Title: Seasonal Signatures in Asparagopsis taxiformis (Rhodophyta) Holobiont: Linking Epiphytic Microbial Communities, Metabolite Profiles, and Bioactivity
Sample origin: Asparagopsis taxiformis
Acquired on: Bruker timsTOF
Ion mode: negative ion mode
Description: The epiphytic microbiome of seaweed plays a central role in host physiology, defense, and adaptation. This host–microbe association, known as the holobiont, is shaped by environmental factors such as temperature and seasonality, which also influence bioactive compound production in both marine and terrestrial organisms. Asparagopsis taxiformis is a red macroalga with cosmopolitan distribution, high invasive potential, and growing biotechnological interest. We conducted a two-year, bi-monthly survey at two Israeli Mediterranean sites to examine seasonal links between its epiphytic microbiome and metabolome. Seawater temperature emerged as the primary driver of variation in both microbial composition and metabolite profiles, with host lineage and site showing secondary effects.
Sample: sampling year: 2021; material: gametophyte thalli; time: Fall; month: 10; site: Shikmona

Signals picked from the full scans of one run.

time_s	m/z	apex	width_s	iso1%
675	154.947	3.3e3	58	-
675	556.303	2.5e3	12	-
675	405.037	2.4e3	9	-
675	326.270	2.3e3	11	-
675	171.103	1.3e3	17	-
677	476.276	3.8e3	11	41
678	391.021	2.4e3	8	-
680	609.594	2.0e3	31	-
681	672.431	2.1e3	13	-
681	420.188	1.3e3	12	-
683	174.954	1.1e3	5	-
684	485.322	1.5e3	4	-
684	674.289	1.3e3	5	-
686	720.296	2.1e3	6	-
688	507.405	3.7e3	7	-
689	316.889	3.2e3	17	-
689	356.849	1.3e3	9	-
690	695.427	2.0e3	10	-
691	239.912	3.6e3	24	-
691	256.923	2.0e3	30	-
691	447.236	1.7e3	30	-
691	374.860	1.5e3	12	-
692	378.852	4.1e3	14	-
692	234.921	2.4e3	37	-
694	237.916	3.8e3	21	-
694	258.918	1.5e3	17	-
696	380.848	3.0e3	24	-
696	491.230	1.6e3	14	-
697	442.810	2.6e3	18	-
697	301.874	1.4e3	9	-
699	440.814	2.5e3	18	-
699	163.096	2.4e3	9	-
699	413.253	1.9e3	17	-
699	299.878	1.5e3	14	-
699	527.207	1.3e3	10	-
700	411.257	3.8e3	20	-
700	201.893	3.6e3	18	-
700	124.966	2.6e3	12	-
700	179.945	1.8e3	14	-
700	493.225	1.5e3	9	-
700	243.069	1.5e3	16	-
702	305.032	3.8e3	12	-
702	180.927	3.5e3	26	-
702	174.954	2.9e3	17	-
702	284.260	2.9e3	22	-
702	324.873	2.7e3	10	-
702	268.929	2.0e3	7	-
702	303.036	1.8e3	18	-
702	524.779	1.7e3	9	-
702	386.835	1.6e3	7	-
702	404.845	1.5e3	6	-
702	522.784	1.2e3	11	-
703	360.840	3.6e3	12	-
703	119.924	3.2e3	15	-
703	511.182	3.2e3	15	46
703	156.943	2.2e3	26	-
703	387.001	1.5e3	6	-
703	202.891	1.4e3	12	-
703	340.832	1.2e3	7	-
703	241.907	1.2e3	12	-
704	466.805	3.9e3	12	-
704	160.935	3.3e3	18	-
704	150.887	1.4e3	11	-
704	182.937	1.3e3	8	-
706	216.854	3.0e3	14	-
706	418.811	2.9e3	19	-
706	420.972	2.0e3	15	-
706	302.871	1.8e3	14	-
706	180.842	1.8e3	12	-
707	137.892	3.3e3	20	-
707	174.887	2.7e3	19	-
707	438.818	2.1e3	22	-
708	436.821	2.5e3	20	-
708	356.848	2.2e3	15	-
708	178.844	1.7e3	9	-
708	316.890	1.5e3	7	-
712	354.854	3.9e3	16	-
712	188.906	1.3e3	9	-
713	130.952	1.6e3	8	-
713	238.885	1.4e3	5	-
714	196.869	2.0e3	17	-
714	134.973	1.7e3	18	-
714	304.858	1.6e3	8	-
715	119.947	1.5e3	6	-
715	410.822	1.5e3	5	-
716	248.895	2.1e3	10	-
716	344.850	1.4e3	5	-
717	118.952	2.9e3	28	-
718	116.972	2.3e3	15	-
718	288.888	1.5e3	13	-
719	286.891	3.9e3	23	-
719	392.855	3.8e3	23	-
719	475.179	2.4e3	9	-
719	429.213	2.0e3	9	-
719	498.820	1.4e3	13	-
720	234.872	3.6e3	13	-
720	239.871	3.3e3	14	-
720	242.873	2.8e3	15	-
720	458.827	2.5e3	31	-
720	473.178	1.6e3	9	-
721	236.870	2.6e3	15	-
721	394.853	1.4e3	20	-
723	156.895	1.9e3	17	-
723	340.798	1.6e3	13	-
723	158.893	1.5e3	13	-
724	160.893	2.2e3	23	-
724	159.894	2.2e3	20	-
724	188.905	1.4e3	23	-
725	162.894	3.1e3	21	-
725	161.894	1.6e3	7	-
726	256.927	1.5e3	14	-
726	508.056	1.5e3	12	-
728	468.854	1.3e3	9	-
730	428.862	2.0e3	16	-
730	216.934	1.9e3	17	-
730	718.761	1.8e3	16	-
730	562.800	1.5e3	13	-
731	347.887	3.1e3	24	-
731	350.870	3.0e3	38	-
731	322.899	1.8e3	13	-
732	162.960	3.5e3	45	-
732	456.835	2.3e3	41	-
732	824.725	2.3e3	21	-
732	580.813	1.4e3	26	-
733	416.842	3.5e3	33	-
733	367.883	3.1e3	26	-
733	270.943	1.9e3	50	-
733	244.906	1.9e3	51	-
733	540.821	1.7e3	18	-
734	350.840	4.0e3	39	-
734	546.825	3.3e3	25	-
734	482.872	1.3e3	12	-
735	310.878	2.5e3	50	-
735	496.796	2.4e3	35	-
735	434.855	2.3e3	45	-
735	246.943	1.8e3	44	-
735	368.849	1.7e3	31	-
735	384.876	1.7e3	19	-
736	456.804	3.8e3	32	-
736	390.832	3.5e3	41	-
736	115.921	1.8e3	31	-
736	184.968	1.3e3	19	-
736	534.822	1.3e3	19	-
736	417.862	1.2e3	13	-
737	204.913	2.3e3	58	-
737	522.806	1.7e3	30	-
737	166.958	1.6e3	27	-
737	564.792	1.6e3	18	-
737	474.849	1.4e3	20	-
737	403.823	1.4e3	6	-
739	375.855	2.1e3	28	-
739	562.769	1.5e3	24	-
739	428.836	1.2e3	15	-
740	376.907	2.9e3	37	-
740	416.900	1.9e3	28	-
740	395.852	1.6e3	15	-
741	140.978	4.0e3	47	-
741	192.912	2.8e3	69	-
741	436.844	2.0e3	46	-
743	284.868	3.8e3	44	-
743	310.935	2.2e3	43	-
744	220.915	1.3e3	16	-
746	370.873	2.5e3	46	-
747	476.837	1.4e3	19	-
749	134.973	1.4e3	19	-
751	264.909	2.8e3	85	-
753	330.880	1.8e3	42	-
755	273.883	1.9e3	56	-
755	304.901	1.5e3	28	-
755	220.915	1.3e3	12	-
758	204.971	1.6e3	42	-
760	394.851	1.4e3	9	-
764	198.937	1.3e3	10	-
765	260.893	1.1e3	8	-
770	224.916	2.3e3	85	-
772	154.948	1.5e3	7	-
778	204.913	1.2e3	6	-
780	260.892	1.4e3	13	-
784	176.936	1.3e3	15	-
784	204.971	1.2e3	6	-
784	227.202	1.1e3	7	-
785	118.952	1.5e3	12	-
785	172.958	1.3e3	10	-
789	217.003	2.2e3	65	-
793	154.948	1.4e3	18	-
801	204.971	1.3e3	15	-
802	158.943	1.4e3	21	-
813	328.880	2.1e3	76	-
813	434.846	1.5e3	16	-
814	222.915	2.6e3	56	-
816	506.832	2.2e3	30	-
816	350.870	2.2e3	48	-
816	416.842	1.8e3	31	-
817	270.942	1.4e3	16	-
818	440.860	3.1e3	30	-
818	350.839	2.9e3	42	-
818	394.851	2.1e3	51	-
818	456.804	1.8e3	34	-
820	244.906	2.2e3	46	-
820	310.878	2.0e3	52	-
